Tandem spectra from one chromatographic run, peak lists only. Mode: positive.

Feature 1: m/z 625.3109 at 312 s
# Strong [above 50% of base peak]
625.3181
# Weak [below 10%]
107.0834	125.0933	211.0919	227.1263	229.0925	283.1542	337.1530	415.2259	416.2309	427.2647	586.3244	607.3400	623.3461

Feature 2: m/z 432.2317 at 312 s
# Strong [above 50% of base peak]
119.0846
# Medium [10-50%]
107.0856	120.0875	135.0810	147.0636	281.1373	415.2099
# Weak [below 10%]
91.0551	107.1244	117.0683	229.1381	282.1406	416.2127	417.2238

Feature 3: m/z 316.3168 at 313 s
# Strong [above 50% of base peak]
316.3197
# Medium [10-50%]
149.0589
# Weak [below 10%]
105.0333	150.0630	151.0726	177.0904	226.2671	274.1387	279.1971	282.2195	282.2662	283.2725	294.1428	314.3379

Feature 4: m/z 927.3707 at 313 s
# Strong [above 50% of base peak]
927.3790
# Medium [10-50%]
383.2204	923.0096	924.0194	925.0202	925.5142
# Weak [below 10%]
142.0797	173.0970	181.0996	205.1007	220.1278	226.1296	437.1829	922.4464

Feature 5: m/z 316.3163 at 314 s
# Strong [above 50% of base peak]
316.3202
# Medium [10-50%]
105.0337	149.0596
# Weak [below 10%]
106.0880	123.0427	124.1256	149.0911	150.0628	163.0751	218.9319	269.2657	279.2312	282.2140	300.2884

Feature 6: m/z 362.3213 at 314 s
# Strong [above 50% of base peak]
163.0749	362.3260
# Medium [10-50%]
105.0326	164.0771	308.2961	342.2973	344.3138
# Weak [below 10%]
106.0371	135.1182	187.1155	326.3034	343.2991	345.3208	360.3101

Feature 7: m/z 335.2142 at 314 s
# Strong [above 50% of base peak]
335.2189
# Medium [10-50%]
105.0323
# Weak [below 10%]
106.0407	138.9829	149.0609	150.0619	193.1215	223.1172	239.9680	251.1329	281.1184	297.1374	301.2089	319.1984

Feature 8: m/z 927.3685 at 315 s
# Strong [above 50% of base peak]
927.3806
# Medium [10-50%]
923.0137
# Weak [below 10%]
129.0678	143.0841	187.1074	193.1060	247.1462	305.1834	344.3041	447.2084	507.2363	567.2527	747.3117	924.0219

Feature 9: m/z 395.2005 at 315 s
# Strong [above 50% of base peak]
177.0900
# Medium [10-50%]
105.0352	163.1096	178.0929	195.1001	201.1106	273.1650	393.2193
# Weak [below 10%]
140.9941	289.2128	307.1731	337.2093	349.3053	377.1910

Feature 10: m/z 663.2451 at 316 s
# Strong [above 50% of base peak]
321.1089
# Medium [10-50%]
319.1878	322.1123	365.1335	366.1393
# Weak [below 10%]
119.0834	171.1111	309.2009	321.2026	353.2157	367.1396	660.4233	661.3505	661.4045

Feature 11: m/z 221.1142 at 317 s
# Strong [above 50% of base peak]
105.0331	163.0730
# Medium [10-50%]
106.0337	164.0773	187.1468
# Weak [below 10%]
123.0495	143.0411	148.0829	161.9943	192.0896	197.0061	199.0148	204.0839	209.0874

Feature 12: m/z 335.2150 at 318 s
# Strong [above 50% of base peak]
335.2180
# Medium [10-50%]
333.2063
# Weak [below 10%]
105.0320	117.0700	119.0010	149.0584	210.1179	217.0767	243.0980	264.1552	277.2204	285.0891	315.1690	317.2070

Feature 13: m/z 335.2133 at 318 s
# Strong [above 50% of base peak]
335.2164
# Medium [10-50%]
106.0387	149.0585	150.0602	151.0981	198.0760	211.0526	236.0115	269.1204	283.1153	290.1669	317.2141	332.3202	333.1987

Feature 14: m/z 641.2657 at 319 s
# Strong [above 50% of base peak]
117.0656	282.2756	397.2011
# Medium [10-50%]
141.0720	143.0831	169.9957	227.1292	300.2851	310.2259	365.1404	393.2038	483.2939	522.2851	637.3145

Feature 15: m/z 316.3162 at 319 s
# Strong [above 50% of base peak]
316.3202
# Medium [10-50%]
149.0589
# Weak [below 10%]
102.0940	105.0326	106.0854	107.0868	109.1006	111.1117	150.0626	165.1250	237.1001	269.1880	297.2025	298.3060

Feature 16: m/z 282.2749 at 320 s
# Strong [above 50% of base peak]
282.2787
# Medium [10-50%]
252.2692
# Weak [below 10%]
94.0625	123.0493	127.1137	160.9887	163.0793	211.0815	228.1971	247.1600	253.2700	264.2675	265.2494	280.2324

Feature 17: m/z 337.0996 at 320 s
# Strong [above 50% of base peak]
337.1034
# Medium [10-50%]
335.2179
# Weak [below 10%]
147.0926	149.1404	155.1103	175.1459	198.0931	217.1645	231.1015	251.0573	274.2309	313.1462	318.2861	319.1967

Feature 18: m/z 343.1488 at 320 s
# Strong [above 50% of base peak]
163.0736
# Medium [10-50%]
105.0330	164.0780	325.1986
# Weak [below 10%]
106.0366	171.0990	173.1310	189.1079	191.0576	209.1133	301.1364	307.1864	323.1997	325.2430

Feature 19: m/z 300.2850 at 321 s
# Strong [above 50% of base peak]
282.2780
# Medium [10-50%]
177.0909	252.2661	283.2831
# Weak [below 10%]
105.0342	119.0481	148.1216	163.0752	253.2637	257.2500	263.2350	264.2675	284.2834	285.2804

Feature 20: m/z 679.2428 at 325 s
# Strong [above 50% of base peak]
337.1033	365.1355
# Medium [10-50%]
338.1060	366.1371
# Weak [below 10%]
184.0739	365.2244	367.1447	677.3532	677.3953

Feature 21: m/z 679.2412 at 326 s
# Strong [above 50% of base peak]
337.1044	365.1339
# Medium [10-50%]
338.1062	366.1366
# Weak [below 10%]
131.0826	355.2119	365.2065	367.1399	677.4657

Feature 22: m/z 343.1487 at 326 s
# Strong [above 50% of base peak]
163.0747
# Medium [10-50%]
105.0332	164.0767
# Weak [below 10%]
125.0977	137.0960	149.0595	165.0808	241.1027	247.0916	266.9902	273.0930	281.1732	307.2350	340.2570

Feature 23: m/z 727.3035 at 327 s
# Strong [above 50% of base peak]
337.1010	411.2327
# Medium [10-50%]
111.0782	129.0668	143.0850	145.1010	157.1056	169.0996	338.1079	387.2437	412.2365	413.2388	691.4637	725.4221

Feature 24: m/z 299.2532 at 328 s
# Strong [above 50% of base peak]
284.2938
# Medium [10-50%]
109.1003	125.0946	141.1263	179.1761	200.1247	211.1063	245.2238	253.2493	254.2820	257.2434	275.2678	281.2488
# Weak [below 10%]
105.0326

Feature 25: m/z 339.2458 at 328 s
# Strong [above 50% of base peak]
337.1031
# Medium [10-50%]
339.2495
# Weak [below 10%]
337.2338

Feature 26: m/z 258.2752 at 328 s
# Strong [above 50% of base peak]
258.2776
# Weak [below 10%]
99.0436	105.0323	113.0924	114.1010	150.0587	163.0759	164.0741	167.1048	191.1812	192.1639	239.1182	240.2697	241.2639

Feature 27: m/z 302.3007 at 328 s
# Strong [above 50% of base peak]
284.2930	302.3029
# Medium [10-50%]
266.2853	285.2964
# Weak [below 10%]
95.0844	107.0482	109.0994	113.0607	147.1167	183.1017	184.1304	254.2826	267.2629	280.1457

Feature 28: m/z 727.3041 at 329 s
# Strong [above 50% of base peak]
727.3129
# Medium [10-50%]
155.0854	225.1601	227.0572	647.3212	693.4735
# Weak [below 10%]
129.0699	227.1681	365.1310	411.2344	488.2364	498.5657	724.4846	725.2911

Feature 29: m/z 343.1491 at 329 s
# Strong [above 50% of base peak]
105.0326	163.0742
# Medium [10-50%]
164.0762
# Weak [below 10%]
106.0372	149.0643	165.0858	183.0986	190.1079	209.1534	283.0850	285.2232	305.2107	325.2006	325.2444

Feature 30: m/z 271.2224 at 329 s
# Strong [above 50% of base peak]
149.0590
# Medium [10-50%]
105.0325	111.1138	123.1154	133.1033	150.0623	151.1132	217.1929	235.1680	235.2058	253.2137
# Weak [below 10%]
97.1004	135.1164	137.0947

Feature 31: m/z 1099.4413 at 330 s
# Strong [above 50% of base peak]
1099.4558
# Medium [10-50%]
203.1081	245.1402	276.1504	357.2180	417.2404	477.2624	679.3025	739.3331	799.3618	800.3428	919.4026	920.3936	1095.5018

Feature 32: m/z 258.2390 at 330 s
# Strong [above 50% of base peak]
163.0756	240.2324	258.2411
# Medium [10-50%]
99.0793	105.0342	183.1716	197.9476	201.1645	221.1512	226.0907	240.1220	240.2719	241.2305	241.2663

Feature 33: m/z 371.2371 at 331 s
# Strong [above 50% of base peak]
371.2421
# Medium [10-50%]
125.0946	127.1105	171.1032	189.1112
# Weak [below 10%]
101.0942	109.1015	149.0565	165.1268	184.0767	190.1172	227.1275	329.1771	335.2589

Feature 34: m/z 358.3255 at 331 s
# Strong [above 50% of base peak]
163.0742
# Medium [10-50%]
105.0327	164.0793
# Weak [below 10%]
119.0487	155.1045	160.1297	164.0454	190.1300	293.1209	305.3028	322.3084	323.3067	340.3211	341.2151

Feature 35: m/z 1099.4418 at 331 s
# Strong [above 50% of base peak]
1099.4519
# Medium [10-50%]
129.0683	233.1291	679.3135	739.3344	799.3560	859.3784	919.3935	920.4033	979.4196	1095.4996
# Weak [below 10%]
119.0829	265.1612	417.2409

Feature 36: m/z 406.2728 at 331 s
# Strong [above 50% of base peak]
371.2411
# Medium [10-50%]
171.1019	201.1479	227.1287	245.1414	341.1263	372.2455	373.2508
# Weak [below 10%]
125.0978	147.0831	196.1115	311.1653	320.6600	388.2224

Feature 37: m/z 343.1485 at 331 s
# Strong [above 50% of base peak]
105.0331	163.0745
# Medium [10-50%]
106.0363	164.0803	291.1952
# Weak [below 10%]
99.0833	111.0793	136.9257	154.9247	184.1306	309.1990	318.1715	323.1187	341.1324

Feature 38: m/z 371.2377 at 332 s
# Strong [above 50% of base peak]
371.2395
# Medium [10-50%]
125.0984	127.1103	149.0596	171.0991	172.1033	189.1133	227.1226	245.1419	292.1379	369.2591
# Weak [below 10%]
123.1177	179.1016	311.1266

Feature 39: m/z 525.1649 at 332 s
# Strong [above 50% of base peak]
525.1721
# Weak [below 10%]
95.0892	105.0687	125.0940	139.1142	259.1673	360.2717	361.2790	391.1955	469.3320	472.3469	473.3412	505.3456	507.3669

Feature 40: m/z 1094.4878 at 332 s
# Strong [above 50% of base peak]
1094.4966
# Medium [10-50%]
129.0681	147.0782	155.0873	179.0848	181.1061	183.1183	185.0940	217.1040	299.1740	799.3487	859.3793	1017.4611	1018.4792

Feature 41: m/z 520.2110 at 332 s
# Strong [above 50% of base peak]
149.0582	293.1011
# Medium [10-50%]
105.0333	150.0604	163.0779	193.0850	294.1051	337.1286
# Weak [below 10%]
117.0700	184.0707	194.0905	198.0428	465.7804	517.3182

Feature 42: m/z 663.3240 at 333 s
# Strong [above 50% of base peak]
249.1087	337.1029	349.1927
# Medium [10-50%]
107.0833	165.1268	209.1507	227.1262	228.1230	267.1201	350.1960	365.1435	453.2365	621.3627	625.3467

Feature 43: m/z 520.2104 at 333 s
# Strong [above 50% of base peak]
149.0588	184.0730
# Medium [10-50%]
105.0333	150.0640	163.0762	193.0865	207.0685	293.1016	337.1269	517.3054
# Weak [below 10%]
124.9987	257.1516	503.3226	505.3583

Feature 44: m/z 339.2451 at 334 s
# Strong [above 50% of base peak]
337.1041	339.2486
# Weak [below 10%]
161.1402	212.0504	221.2177	275.2097	317.1818	337.2360	337.2831

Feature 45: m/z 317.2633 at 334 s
# Strong [above 50% of base peak]
149.0600
# Medium [10-50%]
105.0328	106.0362	150.0629	155.1398	245.2262	263.2337
# Weak [below 10%]
107.0827	151.1120	156.1459	221.1870	279.1900	281.2465	282.2503

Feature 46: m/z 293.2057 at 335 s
# Strong [above 50% of base peak]
293.2097
# Medium [10-50%]
95.0481	135.1180	149.0944	151.1116	163.1104	193.1229	205.1178	223.1325	224.1315	247.2037	257.1863	275.1998	291.1891

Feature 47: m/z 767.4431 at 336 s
# Strong [above 50% of base peak]
765.3892	765.4550
# Medium [10-50%]
109.0135	121.1031	122.0699	179.0857	209.1005	227.1344	314.3049	337.1034	353.2382	436.2625	577.3297	738.3228

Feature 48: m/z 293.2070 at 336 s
# Strong [above 50% of base peak]
293.2108
# Medium [10-50%]
151.1118
# Weak [below 10%]
99.0421	139.1118	141.0912	147.1178	149.1324	152.1146	165.1256	177.1274	223.1318	247.2062	275.1647	275.1968

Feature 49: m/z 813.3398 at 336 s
# Strong [above 50% of base peak]
813.3502
# Medium [10-50%]
251.1771
# Weak [below 10%]
131.0851	141.0723	155.0866	167.0824	171.1162	179.1070	181.0998	312.1972	432.2421	453.2270	732.3557	811.4257

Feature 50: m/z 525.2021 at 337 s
# Strong [above 50% of base peak]
525.2084
# Weak [below 10%]
121.0987	155.1054	184.1441	274.1422	277.2105	281.1818	295.1122	297.0793	371.2313	392.2166	453.3358	471.3492	492.3107

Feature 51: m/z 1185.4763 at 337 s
# Strong [above 50% of base peak]
105.0693	209.1335	765.3430	945.4069	946.4079	1005.4305	1065.4479
# Medium [10-50%]
223.1143	259.1454	383.2307	443.2526	825.3662	1066.4561	1125.4803

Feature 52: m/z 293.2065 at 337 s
# Strong [above 50% of base peak]
151.1115	293.2099
# Medium [10-50%]
152.1161	177.1275	275.2012	291.1934
# Weak [below 10%]
145.1040	159.1133	165.1293	193.1175	229.1946	247.2108	253.1370	277.2163

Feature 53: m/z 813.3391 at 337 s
# Strong [above 50% of base peak]
813.3493
# Medium [10-50%]
393.2272
# Weak [below 10%]
91.0532	107.0833	119.0862	131.0848	181.1000	183.1187	223.1528	251.1765	311.2028	513.2458	693.3021	714.2182

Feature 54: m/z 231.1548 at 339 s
# Strong [above 50% of base peak]
101.0225
# Medium [10-50%]
105.0847	160.9912
# Weak [below 10%]
105.0338	119.9484	129.9514	141.0909	157.0839	158.0883	191.1401	205.9656	229.1030	229.1502

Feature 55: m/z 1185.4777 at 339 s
# Strong [above 50% of base peak]
1185.4904
# Medium [10-50%]
119.0849	129.0684	585.2717	705.3228	765.3529	825.3686	885.3994	945.4064	1005.4357	1065.4342	1066.4523	1125.4747	1181.5533

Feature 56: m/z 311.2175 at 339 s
# Strong [above 50% of base peak]
293.2099
# Medium [10-50%]
193.1408	275.1987	294.2122
# Weak [below 10%]
121.1030	135.1170	148.9648	149.0614	162.0980	211.1328	247.1287	247.2030	295.2212	311.2219

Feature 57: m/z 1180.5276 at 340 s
# Strong [above 50% of base peak]
1065.4454	1180.5377
# Medium [10-50%]
195.1196	237.1287	245.1273	273.1596	383.2390	563.2948	765.3349	825.3711	884.4480	886.3986	1005.4327	1006.4408

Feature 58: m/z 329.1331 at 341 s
# Strong [above 50% of base peak]
149.0589
# Medium [10-50%]
105.0326	119.0485	163.0734
# Weak [below 10%]
91.0539	105.0684	120.0524	164.0781	189.1094	265.2096	286.2781	293.2152	296.2240	310.3099

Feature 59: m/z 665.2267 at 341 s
# Strong [above 50% of base peak]
351.1191
# Medium [10-50%]
337.1020	352.1222
# Weak [below 10%]
138.1310	338.1082	349.1676	351.2213	353.1292	354.7100	365.1369	370.2473	507.2241	662.3944	663.3473

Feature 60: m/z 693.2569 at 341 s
# Strong [above 50% of base peak]
351.1198	365.1353
# Medium [10-50%]
95.0841	109.1035	222.1145	352.1224	366.1390	367.1414	382.2208	657.2633	673.3836	673.4405	691.4213
# Weak [below 10%]
105.0337

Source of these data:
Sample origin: Homo sapiens
Instrument: maXis
Material: skin swab
Project: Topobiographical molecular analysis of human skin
